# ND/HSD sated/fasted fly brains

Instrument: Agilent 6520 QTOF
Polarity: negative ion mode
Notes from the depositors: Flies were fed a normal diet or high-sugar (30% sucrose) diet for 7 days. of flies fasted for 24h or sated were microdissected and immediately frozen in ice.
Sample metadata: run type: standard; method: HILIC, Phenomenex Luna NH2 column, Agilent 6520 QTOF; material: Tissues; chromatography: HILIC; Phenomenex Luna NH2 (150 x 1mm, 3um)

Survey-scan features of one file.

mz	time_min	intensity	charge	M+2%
371.022	19.08	4.5e3	1	-
365.008	19.08	3.1e3	-	-
192.994	19.08	2.3e3	-	-
538.969	19.08	2.0e3	-	-
401.029	19.10	5.0e4	1	-
459.034	19.10	2.9e4	1	-
343.025	19.10	2.6e4	1	-
429.022	19.10	2.8e3	-	-
334.951	19.10	2.8e3	-	-
462.953	19.10	2.7e3	-	-
426.938	19.10	2.7e3	1	-
267.037	19.10	2.2e3	-	-
327.967	19.10	2.1e3	-	-
248.984	19.12	1.7e4	-	-
212.964	19.12	1.1e4	-	-
270.969	19.12	1.0e4	-	-
384.971	19.12	9.8e3	1	-
424.973	19.12	7.6e3	1	-
230.016	19.12	4.5e3	-	-
78.962	19.12	4.0e3	-	-
511.019	19.12	2.1e3	-	-
442.985	19.12	2.0e3	-	-
96.971	19.13	1.7e4	-	-
306.990	19.13	1.3e4	1	-
138.982	19.13	1.1e4	-	-
402.997	19.13	7.3e3	-	-
291.078	19.13	3.6e3	-	-
174.953	19.13	3.5e3	-	-
502.953	19.13	2.3e3	-	-
431.038	19.15	3.5e4	1	6
489.043	19.15	2.8e4	1	-
712.139	19.15	5.6e3	1	-
512.986	19.15	4.1e3	-	-
437.052	19.15	3.0e3	-	-
497.040	19.15	2.2e3	-	-
542.070	19.17	3.1e4	-	-
461.043	19.17	1.9e4	-	-
328.963	19.17	2.6e3	-	-
468.995	19.17	2.5e3	-	-
519.052	19.18	3.6e4	1	-
265.043	19.18	7.2e3	-	-
696.141	19.18	5.5e3	1	-
491.007	19.18	4.5e3	-	-
542.993	19.18	4.0e3	-	-
541.031	19.18	4.0e3	-	-
454.983	19.18	4.0e3	1	-
404.946	19.18	3.0e3	-	-
168.991	19.18	2.3e3	-	-
259.023	19.20	1.4e5	1	2
573.006	19.20	2.4e3	-	-
525.071	19.20	2.3e3	-	-
549.062	19.22	3.0e4	1	6
173.006	19.22	8.4e3	-	-
414.977	19.22	8.4e3	1	-
282.969	19.22	3.3e3	-	-
557.017	19.22	2.7e3	-	-
336.999	19.23	1.7e4	1	8
300.978	19.23	5.1e3	-	-
571.044	19.23	4.0e3	-	-
330.984	19.23	3.0e3	-	-
587.019	19.23	2.7e3	-	-
289.034	19.25	1.3e5	1	3
356.990	19.25	1.2e4	1	10
579.070	19.25	1.1e4	-	-
199.001	19.25	5.7e3	-	-
422.963	19.25	5.0e3	-	-
374.996	19.25	4.7e3	1	-
268.975	19.25	1.9e3	-	-
367.010	19.27	2.0e4	1	8
312.983	19.27	1.9e3	-	-
444.987	19.28	5.5e3	1	-
330.988	19.28	2.8e3	1	-
678.096	19.28	2.1e3	1	-
387.000	19.30	1.1e4	-	-
388.968	19.32	5.9e3	-	-
389.046	19.32	3.1e3	-	-
310.989	19.33	5.4e3	-	-
698.122	19.35	1.4e4	1	8
207.015	19.35	1.1e4	1	-
207.069	19.35	3.8e3	-	-
348.906	19.37	3.8e3	-	-
336.899	19.38	9.1e3	1	-
174.944	19.38	9.0e3	-	-
310.902	19.38	3.5e3	1	28
254.912	19.38	2.4e3	-	-
334.866	19.38	2.3e3	-	-
370.870	19.38	2.3e3	1	-
156.943	19.38	2.1e3	-	-
252.915	19.40	1.5e4	-	-
232.925	19.40	1.0e4	-	-
292.893	19.40	8.1e3	-	-
194.935	19.40	1.9e3	-	-
396.866	19.42	3.8e3	-	-
330.894	19.42	3.1e3	-	-
334.861	19.42	2.4e3	-	-
335.901	19.42	2.3e3	-	-
352.861	19.42	2.3e3	-	-
258.921	19.43	4.2e3	-	-
426.881	19.45	2.2e3	-	-
288.951	19.47	1.7e4	-	-
366.927	19.47	8.1e3	1	13
287.953	19.47	3.9e3	-	-
198.955	19.47	3.2e3	-	-
444.907	19.47	2.6e3	1	-
365.931	19.47	1.9e3	-	-
290.948	19.47	1.9e3	-	-
145.015	19.52	3.0e3	-	-
966.091	19.52	2.0e3	-	-
384.968	19.53	3.2e3	-	-
806.130	19.55	2.9e4	1	9
822.105	19.55	1.5e4	1	17
455.097	19.55	9.0e3	1	-
314.966	19.55	2.8e3	-	-
784.150	19.57	5.6e5	1	8
391.572	19.57	5.8e4	2	-
528.052	19.57	1.2e4	1	5
255.089	19.57	1.1e4	1	-
291.083	19.58	5.9e3	1	4
862.127	19.58	3.0e3	1	21
888.123	19.58	2.2e3	1	-
792.136	19.60	3.0e3	-	-
1169.170	19.60	2.7e3	1	25
502.009	19.62	1.4e4	1	-
1131.213	19.62	1.3e4	1	16
406.021	19.62	5.4e3	1	-
1153.194	19.62	4.1e3	1	31
424.033	19.63	2.2e4	1	9
361.074	19.63	2.0e4	-	-
368.038	19.63	9.7e3	-	-
384.010	19.63	5.1e3	-	-
579.985	19.63	2.7e3	1	-
360.073	19.63	2.4e3	-	-
450.029	19.63	2.4e3	1	-
346.056	19.65	3.9e5	1	2
693.118	19.65	4.6e4	1	6
715.099	19.65	5.1e3	1	-
782.133	19.65	5.1e3	1	-
708.136	19.65	4.7e3	1	-
134.047	19.65	3.5e3	-	-
731.073	19.65	3.0e3	1	-
211.001	19.65	2.6e3	-	-
1040.178	19.65	2.0e3	1	-
504.003	19.67	2.3e3	-	-
444.030	19.70	8.8e3	-	-
466.013	19.70	2.0e3	-	-
512.082	19.73	3.1e3	1	-
174.950	19.78	9.3e3	-	-
705.992	19.78	2.8e3	1	-
121.030	19.82	2.6e5	-	-
165.019	19.82	2.3e5	-	-
77.041	19.83	1.6e4	1	-
187.001	19.83	4.1e3	1	-
167.025	19.83	2.9e3	1	-
123.035	19.83	2.1e3	-	-
166.023	19.88	2.1e4	-	-
122.033	19.88	1.9e4	-	-
112.938	19.90	2.1e3	-	-
386.033	20.05	4.2e3	1	13
312.893	20.13	2.9e3	-	-
194.937	20.17	2.2e3	-	-
234.917	20.18	3.7e3	-	-
116.963	20.30	2.1e3	-	-
272.883	20.32	6.5e3	-	-
194.906	20.32	5.4e3	1	-
274.882	20.32	2.2e3	1	-
194.935	20.35	2.9e3	-	-
350.861	20.35	2.3e3	1	-
234.919	20.45	3.3e3	-	-
534.810	20.45	2.7e3	-	-
229.011	20.47	1.9e3	-	-
312.897	20.48	2.6e3	-	-
337.896	20.48	2.6e3	-	-
174.954	20.50	4.8e3	-	-
621.978	20.57	2.4e3	1	22
595.982	20.58	8.3e3	-	-
291.085	20.58	7.6e3	1	-
362.051	20.60	3.6e5	1	2
440.028	20.60	4.6e4	1	8
518.005	20.60	2.2e4	1	13
725.108	20.60	1.7e4	1	7
400.006	20.60	1.2e4	1	-
747.090	20.60	4.4e3	1	11
150.043	20.60	2.6e3	1	-
577.969	20.60	1.9e3	1	45
384.033	20.62	1.7e4	1	5
422.015	20.62	5.6e3	1	13
544.001	20.62	4.3e3	1	16
603.968	20.62	2.8e3	1	23
466.025	20.62	2.7e3	1	-
785.068	20.62	2.2e3	1	-
763.064	20.63	3.7e3	1	15
596.983	20.67	2.6e3	-	-
699.954	20.67	2.0e3	-	-
673.959	20.72	3.6e3	-	-
352.861	20.77	2.0e3	-	-
286.915	20.80	2.0e3	-	-
194.930	20.82	2.3e3	-	-
229.012	20.83	2.2e3	-	-
210.919	20.87	2.3e3	-	-
456.832	20.88	3.3e3	-	-
286.912	20.92	2.8e3	1	49
395.869	20.93	2.7e3	-	-
194.937	20.93	2.2e3	-	-
476.840	20.95	2.6e3	-	-
396.865	20.97	1.1e4	-	-
534.809	20.97	4.1e3	-	-
208.933	20.97	2.0e3	-	-
475.843	20.98	3.9e3	-	-
335.902	20.98	3.7e3	-	-
535.809	21.02	2.0e3	-	-
397.865	21.07	3.3e3	-	-
398.863	21.12	2.8e3	-	-
208.936	21.12	2.0e3	-	-
474.843	21.13	8.2e3	-	-
414.874	21.13	3.0e3	-	-
336.899	21.15	1.4e4	1	-
352.858	21.15	2.7e3	-	-
412.825	21.15	2.6e3	-	-
473.845	21.15	2.4e3	-	-
518.850	21.17	2.5e3	-	-
578.817	21.17	2.4e3	1	-
294.887	21.22	2.1e3	-	-
291.083	21.23	6.0e3	-	-
133.014	21.23	2.0e3	-	-
508.948	21.28	3.9e3	1	19
377.994	21.28	2.6e3	-	-
533.943	21.28	1.9e3	-	-
498.928	21.28	1.9e3	-	-
275.018	21.30	2.2e5	1	3
316.974	21.30	3.5e4	1	8
360.980	21.30	2.1e4	1	7
551.041	21.30	1.4e4	1	7
296.999	21.30	1.4e4	1	-
438.958	21.30	1.3e4	1	15
352.994	21.30	1.2e4	-	-
312.973	21.30	9.9e3	-	-
534.943	21.30	7.2e3	1	19
394.951	21.30	7.1e3	-	-
542.931	21.30	5.6e3	1	22
455.971	21.30	5.3e3	-	-
464.954	21.30	5.0e3	-	-
342.971	21.30	4.3e3	-	-
620.909	21.30	3.2e3	1	-
463.957	21.30	2.7e3	-	-
177.040	21.30	2.7e3	-	-
257.007	21.30	2.7e3	-	-
541.934	21.30	2.5e3	-	-
454.918	21.30	2.5e3	-	-
559.028	21.30	2.4e3	-	-
195.051	21.30	2.0e3	-	-
456.967	21.32	2.2e4	1	13
378.991	21.32	1.1e4	1	9
359.984	21.33	5.7e3	-	-
516.934	21.33	4.2e3	-	-
437.959	21.33	3.4e3	-	-
574.986	21.33	2.7e3	1	27
472.928	21.33	1.9e3	-	-
430.971	21.35	9.4e3	1	-
532.894	21.35	1.9e3	-	-
370.869	21.37	2.5e3	1	-
420.946	21.37	2.0e3	-	-
166.023	21.38	3.3e3	-	-
234.917	21.38	3.0e3	-	-
233.925	21.38	2.3e3	-	-
274.881	21.38	2.1e3	-	-
303.012	21.40	4.1e3	-	-
245.007	21.40	2.7e3	-	-
258.919	21.43	4.5e3	1	-
214.997	21.45	2.4e3	-	-
450.948	21.52	3.4e3	-	-
372.971	21.53	2.2e4	1	13
371.975	21.53	5.8e3	-	-
294.994	21.58	3.4e4	-	-
154.996	21.58	6.9e3	1	-
147.031	21.58	4.0e3	-	-
174.958	21.58	3.8e3	-	-
310.510	21.58	2.0e3	-	-
476.944	21.58	2.0e3	-	-
192.023	21.60	1.3e4	-	-
174.010	21.60	2.3e3	-	-
85.031	21.60	2.2e3	-	-
391.033	21.62	3.5e4	1	-
426.022	21.62	2.2e3	-	-
228.976	21.62	2.0e3	-	-
390.036	21.63	9.2e3	-	-
657.975	21.63	3.0e3	1	15
408.011	21.63	1.9e3	-	-
191.020	21.65	2.0e5	-	-
173.008	21.65	2.7e4	-	-
764.049	21.65	1.8e4	1	8
129.020	21.65	8.2e3	-	-
193.025	21.65	4.0e3	-	-
213.002	21.65	2.2e3	-	-
742.068	21.67	2.2e5	1	7
620.019	21.67	6.3e4	1	6
117.020	21.67	7.8e3	-	-
295.995	21.67	4.7e3	-	-
802.033	21.67	4.4e3	1	16
484.964	21.67	3.1e3	-	-
642.001	21.67	3.1e3	1	-
679.964	21.67	2.4e3	1	16
309.507	21.68	3.7e4	2	-
293.997	21.68	8.5e3	-	-
111.010	21.68	6.7e3	1	-
820.045	21.68	6.4e3	1	-
134.047	21.68	4.3e3	1	-
753.061	21.68	3.0e3	2	-
780.022	21.70	1.2e4	1	17
197.040	21.78	2.0e4	-	-
301.013	21.78	5.3e3	-	-
928.060	21.78	5.1e3	1	10
116.026	21.78	3.2e3	-	-
378.990	21.80	1.0e4	1	11
384.999	21.80	4.3e3	1	-
377.012	21.80	3.8e3	-	-
377.995	21.80	3.0e3	-	-
206.968	21.83	5.7e3	-	-
287.963	21.83	2.6e3	-	-
96.970	21.83	2.0e3	-	-
226.942	21.85	2.4e4	1	7
366.937	21.85	1.6e4	1	11
288.960	21.85	1.2e4	1	-
394.924	21.85	1.1e4	-	-
444.914	21.85	1.0e4	1	19
222.942	21.85	4.4e3	-	-
522.891	21.87	3.9e3	1	24
304.920	21.87	3.6e3	-	-
472.902	21.87	3.0e3	-	-
443.916	21.87	2.6e3	-	-
294.888	21.87	2.0e3	-	-
365.940	21.88	4.0e3	-	-
274.881	21.90	2.0e3	-	-
184.986	21.93	7.7e4	1	2
370.978	21.93	3.5e4	-	-
174.955	21.93	7.2e3	-	-
310.908	21.93	3.8e3	-	-
412.934	21.93	3.6e3	-	-
262.963	21.95	3.2e4	1	7
430.944	21.95	5.2e3	-	-
341.941	21.97	2.7e3	-	-
340.943	21.98	1.7e4	-	-
418.917	21.98	6.8e3	1	16
496.894	22.00	2.3e3	1	-
370.871	22.00	2.2e3	-	-
342.942	22.00	2.1e3	-	-
534.808	22.05	2.1e3	1	-
352.969	22.07	2.6e3	-	-
323.932	22.15	3.7e3	-	-
245.955	22.18	3.3e3	-	-
504.880	22.18	2.0e3	-	-
394.924	22.20	7.9e3	-	-
426.903	22.20	3.9e3	1	19
436.880	22.20	3.6e3	1	-
227.944	22.20	2.2e3	-	-
334.957	22.22	2.0e4	1	-
376.913	22.22	6.3e3	1	17
348.926	22.22	2.7e3	-	-
166.975	22.23	4.4e4	1	2
78.960	22.23	1.6e4	-	-
395.921	22.23	2.0e3	-	-
244.953	22.25	2.2e4	-	-
226.942	22.25	1.5e4	-	-
156.939	22.25	1.0e4	-	-
234.919	22.25	5.5e3	-	-
322.930	22.27	1.7e4	-	-
148.965	22.27	1.1e4	1	-
246.947	22.27	3.3e3	-	-
400.906	22.33	5.9e3	-	-
478.882	22.35	2.4e3	1	27
210.915	22.35	2.1e3	-	-
274.881	22.43	2.7e3	-	-
286.911	22.47	2.7e3	-	-
372.970	22.47	2.3e3	-	-
208.935	22.48	2.3e3	-	-
286.912	22.53	2.4e3	-	-
210.920	22.57	2.8e3	-	-
880.022	22.58	2.1e3	-	-
464.979	22.75	2.2e3	-	-
563.966	22.77	3.1e3	-	-
448.004	22.78	1.7e4	1	5
291.084	22.78	5.3e3	-	-
467.978	22.78	2.7e3	-	-
529.995	22.78	2.4e3	1	-
525.980	22.78	2.2e3	1	-
737.930	22.78	2.0e3	-	-
426.022	22.80	4.2e5	1	3
503.999	22.80	7.5e4	1	7
581.976	22.80	2.8e4	1	14
463.977	22.80	1.6e4	-	-
346.056	22.80	6.1e3	-	-
659.953	22.80	5.6e3	1	-
685.950	22.80	4.9e3	1	22
408.011	22.80	4.3e3	-	-
158.926	22.80	3.0e3	-	-
589.961	22.80	2.8e3	1	17
853.052	22.80	2.6e3	1	-
485.987	22.82	6.8e3	1	13
607.973	22.82	5.3e3	1	13
415.874	22.95	1.9e3	-	-
214.914	23.02	1.9e3	-	-
